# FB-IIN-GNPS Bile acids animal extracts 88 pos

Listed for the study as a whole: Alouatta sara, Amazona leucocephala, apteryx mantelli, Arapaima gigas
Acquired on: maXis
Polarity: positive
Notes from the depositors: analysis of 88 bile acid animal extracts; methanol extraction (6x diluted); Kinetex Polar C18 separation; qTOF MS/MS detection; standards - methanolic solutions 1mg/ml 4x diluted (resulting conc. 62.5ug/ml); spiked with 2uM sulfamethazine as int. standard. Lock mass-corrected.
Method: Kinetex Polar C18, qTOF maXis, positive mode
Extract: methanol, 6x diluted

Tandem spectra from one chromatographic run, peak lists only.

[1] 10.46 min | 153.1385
110.073 = 11 / 125.112 = 5 / 153.139 = 100

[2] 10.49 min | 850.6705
146.979 = 6 / 299.061 = 10 / 367.258 = 5 / 371.119 = 5 / 807.997 = 6 / 850.676 = 100

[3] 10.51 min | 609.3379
157.014 = 5 / 201.033 = 3 / 239.095 = 5 / 299.057 = 8 / 299.935 = 4 / 304.974 = 4 / 309.191 = 4 / 355.072 = 6 / 607.522 = 14 / 609.340 = 100

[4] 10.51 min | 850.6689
139.038 = 5 / 233.095 = 5 / 236.924 = 4 / 309.077 = 4 / 341.018 = 5 / 357.051 = 5 / 433.020 = 5 / 655.335 = 5 / 673.028 = 5 / 850.671 = 100

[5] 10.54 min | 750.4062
709.381 = 100 / 710.390 = 35 / 711.381 = 39 / 712.380 = 10

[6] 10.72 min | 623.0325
393.969 = 29 / 413.975 = 25 / 415.967 = 21 / 455.985 = 27 / 475.995 = 21 / 477.988 = 40 / 540.004 = 92 / 541.008 = 20 / 558.018 = 43 / 623.030 = 100

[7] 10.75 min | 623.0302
331.953 = 11 / 393.970 = 25 / 413.979 = 15 / 455.987 = 16 / 475.997 = 21 / 477.988 = 29 / 540.008 = 100 / 541.013 = 13 / 558.018 = 26 / 623.031 = 69

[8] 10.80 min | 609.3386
106.084 = 5 / 251.055 = 5 / 283.253 = 8 / 296.952 = 6 / 352.007 = 7 / 355.065 = 7 / 369.309 = 6 / 607.135 = 5 / 607.524 = 31 / 609.340 = 100

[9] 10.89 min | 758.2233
167.055 = 26 / 225.041 = 34 / 239.093 = 53 / 281.050 = 26 / 299.062 = 100 / 300.060 = 28 / 359.026 = 60 / 415.040 = 41 / 429.086 = 33 / 503.106 = 20

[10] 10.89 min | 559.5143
180.927 = 5 / 203.026 = 7 / 253.097 = 5 / 355.206 = 5 / 501.388 = 5 / 557.436 = 11 / 559.517 = 100

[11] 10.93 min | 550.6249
133.973 = 5 / 148.962 = 5 / 287.010 = 5 / 447.287 = 5 / 503.386 = 5 / 504.007 = 5 / 548.398 = 5 / 550.629 = 100

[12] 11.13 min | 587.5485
113.983 = 5 / 115.965 = 8 / 140.001 = 5 / 187.153 = 5 / 308.145 = 5 / 417.329 = 5 / 585.457 = 7 / 587.545 = 100

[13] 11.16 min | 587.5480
135.968 = 6 / 183.993 = 4 / 197.078 = 4 / 266.962 = 5 / 280.980 = 4 / 295.147 = 4 / 313.072 = 5 / 327.068 = 4 / 558.011 = 4 / 587.544 = 100

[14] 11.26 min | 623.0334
393.967 = 18 / 413.976 = 17 / 415.969 = 13 / 455.984 = 13 / 475.993 = 33 / 477.992 = 27 / 540.005 = 100 / 558.016 = 27 / 621.417 = 13 / 623.034 = 98

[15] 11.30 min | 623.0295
393.975 = 19 / 415.977 = 26 / 455.985 = 17 / 475.993 = 20 / 477.990 = 37 / 540.007 = 100 / 541.003 = 12 / 558.015 = 46 / 621.414 = 13 / 623.029 = 71

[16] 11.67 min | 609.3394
116.988 = 5 / 119.971 = 4 / 124.973 = 5 / 204.060 = 4 / 258.983 = 5 / 283.263 = 6 / 315.275 = 4 / 606.429 = 4 / 607.341 = 4 / 609.340 = 100

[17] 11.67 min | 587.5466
154.016 = 7 / 200.925 = 7 / 223.104 = 5 / 335.960 = 6 / 449.249 = 6 / 587.547 = 100

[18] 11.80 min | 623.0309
331.953 = 15 / 373.965 = 14 / 393.974 = 26 / 455.985 = 16 / 475.996 = 23 / 477.984 = 42 / 540.005 = 90 / 558.018 = 40 / 621.421 = 39 / 623.031 = 100

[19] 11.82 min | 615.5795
156.989 = 3 / 235.123 = 3 / 236.995 = 3 / 267.109 = 3 / 313.202 = 3 / 328.120 = 3 / 615.575 = 100

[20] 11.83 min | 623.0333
393.971 = 17 / 413.978 = 24 / 415.968 = 25 / 455.988 = 20 / 475.995 = 43 / 477.989 = 54 / 540.006 = 100 / 558.024 = 45 / 621.404 = 19 / 623.035 = 90

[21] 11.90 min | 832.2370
225.042 = 20 / 239.095 = 59 / 299.064 = 56 / 300.061 = 17 / 301.061 = 15 / 355.070 = 100 / 356.071 = 29 / 357.067 = 25 / 359.029 = 25 / 373.078 = 19

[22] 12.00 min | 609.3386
209.017 = 6 / 264.979 = 5 / 345.973 = 6 / 606.591 = 7 / 607.409 = 8 / 609.341 = 100

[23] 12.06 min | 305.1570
133.956 = 2 / 212.240 = 6 / 214.113 = 2 / 303.135 = 4 / 305.156 = 100

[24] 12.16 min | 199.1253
153.048 = 8 / 169.041 = 5 / 169.080 = 16 / 181.116 = 100 / 182.117 = 15 / 183.112 = 8

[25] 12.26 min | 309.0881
188.992 = 19 / 214.876 = 14 / 228.019 = 70 / 229.022 = 23 / 230.146 = 12 / 231.017 = 14 / 251.033 = 17 / 268.062 = 100 / 269.063 = 14 / 270.059 = 37

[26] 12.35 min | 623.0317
331.952 = 9 / 393.971 = 19 / 413.976 = 11 / 415.973 = 12 / 455.986 = 19 / 475.994 = 18 / 477.990 = 33 / 540.006 = 89 / 558.016 = 29 / 623.032 = 100

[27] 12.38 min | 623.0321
393.970 = 20 / 413.977 = 13 / 415.973 = 13 / 455.986 = 19 / 475.993 = 19 / 477.989 = 39 / 540.005 = 100 / 541.007 = 11 / 558.017 = 32 / 623.031 = 100

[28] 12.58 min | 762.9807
184.072 = 13 / 540.005 = 27 / 602.022 = 69 / 677.963 = 59 / 693.980 = 15 / 695.973 = 100 / 696.985 = 18 / 721.954 = 72 / 722.951 = 18 / 739.975 = 55

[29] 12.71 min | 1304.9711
282.891 = 5 / 622.020 = 14 / 683.948 = 20 / 685.957 = 8 / 701.960 = 100 / 702.964 = 12 / 703.961 = 43 / 705.982 = 6 / 711.975 = 5 / 1304.970 = 27

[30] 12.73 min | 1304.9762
622.028 = 17 / 623.026 = 6 / 683.943 = 17 / 684.966 = 8 / 701.967 = 100 / 702.969 = 16 / 703.958 = 45 / 704.954 = 7 / 705.977 = 7 / 1304.973 = 25

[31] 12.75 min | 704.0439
170.946 = 5 / 209.970 = 5 / 225.039 = 6 / 282.890 = 8 / 384.753 = 6 / 455.985 = 7 / 602.032 = 19 / 622.034 = 10 / 644.011 = 100 / 645.015 = 13

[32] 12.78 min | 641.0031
250.937 = 12 / 487.071 = 15 / 532.422 = 12 / 579.824 = 12 / 582.001 = 13 / 584.871 = 16 / 602.022 = 100 / 603.015 = 12 / 622.023 = 14 / 623.043 = 20

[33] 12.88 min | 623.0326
393.969 = 20 / 413.976 = 14 / 415.972 = 14 / 455.987 = 18 / 475.994 = 22 / 477.989 = 40 / 540.006 = 100 / 541.009 = 12 / 558.016 = 32 / 623.032 = 96

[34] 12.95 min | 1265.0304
622.024 = 30 / 623.032 = 8 / 644.011 = 100 / 645.008 = 11

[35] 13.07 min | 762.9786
501.997 = 11 / 519.995 = 16 / 540.007 = 13 / 602.033 = 40 / 677.962 = 76 / 695.973 = 100 / 696.982 = 15 / 721.950 = 40 / 739.962 = 76 / 740.976 = 11

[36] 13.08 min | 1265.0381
622.031 = 17 / 628.667 = 5 / 644.009 = 100 / 645.015 = 17 / 646.014 = 7

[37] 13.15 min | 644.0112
307.962 = 6 / 330.937 = 5 / 434.987 = 5 / 582.019 = 10 / 602.024 = 36 / 603.037 = 11 / 644.010 = 100

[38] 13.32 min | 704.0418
540.001 = 6 / 582.018 = 7 / 602.025 = 18 / 622.038 = 5 / 644.012 = 100 / 645.009 = 19

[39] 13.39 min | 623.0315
393.971 = 23 / 413.976 = 14 / 415.972 = 14 / 455.987 = 19 / 475.993 = 22 / 477.990 = 36 / 540.006 = 97 / 541.008 = 12 / 558.016 = 33 / 623.032 = 100

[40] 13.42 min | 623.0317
331.953 = 11 / 393.969 = 20 / 413.977 = 14 / 415.971 = 13 / 455.988 = 20 / 475.993 = 22 / 477.989 = 38 / 540.006 = 100 / 558.016 = 33 / 623.032 = 98

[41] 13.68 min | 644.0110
223.966 = 5 / 274.934 = 6 / 566.744 = 5 / 582.003 = 6 / 602.025 = 28 / 603.026 = 9 / 644.009 = 100

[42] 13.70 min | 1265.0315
622.032 = 18 / 623.025 = 7 / 644.016 = 100 / 645.012 = 19

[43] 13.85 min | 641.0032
287.922 = 15 / 518.011 = 14 / 522.749 = 12 / 562.014 = 12 / 602.022 = 100 / 603.027 = 19 / 641.008 = 66

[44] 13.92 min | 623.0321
393.971 = 20 / 413.977 = 13 / 415.971 = 13 / 455.988 = 21 / 475.993 = 25 / 477.990 = 37 / 540.006 = 100 / 541.006 = 13 / 558.017 = 36 / 623.032 = 100

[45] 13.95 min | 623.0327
393.970 = 19 / 413.976 = 12 / 415.973 = 12 / 455.987 = 19 / 475.993 = 22 / 477.990 = 35 / 540.007 = 97 / 541.008 = 11 / 558.017 = 35 / 623.032 = 100
